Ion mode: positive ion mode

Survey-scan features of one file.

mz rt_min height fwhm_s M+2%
126.993 5.12 5.5e3 3 -
256.954 5.12 4.2e3 8 -
219.896 5.12 3.9e3 3 -
254.249 5.13 8.9e3 3 -
168.023 5.13 4.4e3 18 -
254.246 5.14 9.6e3 3 -
282.907 5.14 4.3e3 13 -
214.251 5.14 1.6e4 3 -
475.241 5.16 5.2e3 3 -
348.990 5.16 7.0e3 4 -
329.004 5.16 4.0e3 3 -
327.009 5.16 3.9e3 2 -
350.987 5.17 7.5e3 4 -
177.952 5.17 5.3e3 13 -
255.942 5.17 1.3e4 2 -
256.299 5.18 7.0e3 3 -
229.142 5.18 4.4e3 2 -
126.990 5.18 5.5e3 5 -
239.966 5.19 1.0e4 85 -
327.176 5.19 7.5e3 3 -
288.291 5.19 6.5e3 3 -
388.308 5.20 4.2e3 4 -
228.270 5.21 7.6e3 3 -
126.994 5.21 5.7e3 3 -
225.911 5.21 4.1e3 13 -
758.573 5.21 4.0e3 3 -
228.267 5.21 7.3e3 3 -
537.216 5.21 4.6e3 3 -
344.281 5.22 8.9e3 2 -
256.954 5.22 4.4e3 2 -
147.035 5.23 5.5e3 210 -
255.010 5.24 3.9e3 8 -
255.942 5.25 1.3e4 6 -
282.903 5.25 4.3e3 3 -
257.975 5.25 4.0e3 24 -
125.086 5.25 3.7e3 11 -
282.907 5.26 4.4e3 6 -
255.945 5.27 1.3e4 6 -
238.216 5.27 6.3e3 3 -
236.999 5.27 6.1e3 5 -
462.341 5.27 3.7e3 2 -
839.460 5.28 4.7e3 2 -
256.958 5.28 4.3e3 4 -
839.667 5.28 4.2e3 3 -
839.264 5.28 4.0e3 3 -
758.566 5.29 3.8e3 3 -
165.044 5.29 6.5e3 3 -
229.139 5.31 4.2e3 12 -
280.263 5.32 2.9e4 3 -
298.273 5.32 5.1e3 3 -
174.127 5.32 1.6e4 3 -
369.309 5.32 5.6e3 1 -
219.896 5.32 3.9e3 4 -
324.234 5.33 1.4e4 3 -
256.958 5.33 4.1e3 2 -
168.029 5.34 9.0e3 3 -
239.161 5.34 6.7e3 3 -
301.132 5.35 8.3e3 2 -
758.565 5.35 4.5e3 10 -
219.899 5.36 3.7e3 2 -
255.945 5.37 1.2e4 5 -
255.942 5.38 1.2e4 8 -
218.151 5.39 5.8e3 11 -
126.989 5.39 5.7e3 5 -
256.958 5.39 4.2e3 2 -
358.294 5.40 2.0e4 3 -
437.193 5.41 2.5e4 3 -
453.167 5.41 7.8e3 4 -
415.211 5.41 7.7e3 4 -
225.911 5.41 4.2e3 17 -
177.951 5.42 7.6e3 29 -
268.261 5.42 7.0e3 3 -
605.546 5.42 4.0e3 17 -
429.368 5.43 2.6e4 2 -
236.999 5.43 6.3e3 7 -
218.974 5.43 5.6e3 20 -
346.197 5.44 1.9e4 3 -
159.076 5.45 1.4e4 3 -
325.138 5.45 1.3e4 3 -
238.614 5.45 1.2e4 2 -
459.634 5.45 9.2e3 2 -
230.122 5.45 9.1e3 3 -
521.216 5.45 8.1e3 3 -
538.210 5.45 4.3e3 3 -
307.128 5.45 1.3e4 3 -
482.321 5.45 9.6e3 3 -
475.444 5.45 4.4e3 3 -
605.551 5.45 4.2e3 2 -
627.533 5.46 5.0e3 30 -
282.903 5.46 4.1e3 4 -
288.197 5.47 8.0e3 3 -
301.130 5.47 7.2e3 3 -
168.025 5.47 6.6e3 18 -
370.292 5.47 6.2e3 2 -
395.328 5.47 4.6e3 3 -
337.234 5.49 6.6e3 5 -
293.207 5.49 6.4e3 4 -
605.546 5.49 4.6e3 2 -
256.954 5.49 4.0e3 5 -
255.945 5.49 1.1e4 2 -
